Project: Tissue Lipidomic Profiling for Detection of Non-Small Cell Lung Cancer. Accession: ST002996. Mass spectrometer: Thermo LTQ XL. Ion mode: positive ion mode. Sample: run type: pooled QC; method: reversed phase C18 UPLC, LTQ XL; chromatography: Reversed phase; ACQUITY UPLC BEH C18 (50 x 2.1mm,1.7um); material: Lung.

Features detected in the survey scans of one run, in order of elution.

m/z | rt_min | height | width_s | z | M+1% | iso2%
884.7679 | 16.56 | 2.0e4 | 8 | - | - | -
225.1477 | 16.56 | 1.4e4 | 16 | - | - | -
998.8133 | 16.56 | 1.2e4 | 13 | - | - | -
241.6693 | 16.56 | 8.6e3 | 16 | - | - | -
214.0889 | 16.56 | 7.8e3 | 28 | - | - | -
310.2368 | 16.56 | 5.8e3 | 16 | - | - | -
100.1113 | 16.57 | 1.6e4 | 5 | - | - | -
189.0963 | 16.57 | 1.3e4 | 14 | - | - | -
1278.3476 | 16.57 | 7.7e3 | 4 | - | - | -
282.9474 | 16.57 | 7.3e3 | 11 | - | - | -
265.1942 | 16.57 | 6.8e3 | 7 | - | - | -
1276.3515 | 16.59 | 1.0e4 | 6 | - | - | -
198.9922 | 16.59 | 1.0e4 | 6 | - | - | -
218.1393 | 16.59 | 8.2e3 | 6 | - | - | -
283.8535 | 16.59 | 4.8e3 | 5 | - | - | -
858.7524 | 16.60 | 2.9e4 | 7 | 1 | 76 | -
250.9551 | 16.60 | 2.0e4 | 19 | - | - | -
951.8172 | 16.60 | 1.5e4 | 8 | - | - | -
885.7677 | 16.60 | 1.4e4 | 7 | - | - | -
927.7365 | 16.60 | 9.3e3 | 4 | - | - | -
110.0593 | 16.60 | 8.1e3 | 30 | - | - | -
198.9740 | 16.60 | 6.2e3 | 9 | - | - | -
714.6151 | 16.62 | 5.0e4 | 7 | 1 | 57 | 14
60.4178 | 16.62 | 5.3e3 | 11 | - | - | -
341.3150 | 16.63 | 7.4e3 | 4 | - | - | -
60.0436 | 16.66 | 7.4e3 | 4 | - | - | -
794.7198 | 16.68 | 1.1e5 | 7 | 1 | 43 | -
94.0852 | 16.68 | 5.4e4 | 3 | - | - | -
768.7039 | 16.68 | 2.7e4 | 9 | 1 | 37 | -
195.1219 | 16.68 | 1.4e4 | 24 | - | - | -
121.1194 | 16.69 | 4.0e4 | 4 | - | - | -
170.0654 | 16.69 | 2.0e4 | 11 | - | - | -
83.0459 | 16.69 | 9.7e3 | 12 | - | - | -
198.9816 | 16.71 | 2.6e4 | 12 | - | - | -
429.6359 | 16.71 | 2.5e4 | 20 | - | - | -
872.8166 | 16.71 | 2.5e4 | 6 | - | - | -
212.1485 | 16.71 | 1.7e4 | 10 | - | - | -
241.6718 | 16.71 | 1.4e4 | 11 | - | - | -
876.7883 | 16.71 | 1.3e4 | 5 | - | - | -
171.1503 | 16.71 | 1.1e4 | 4 | - | - | -
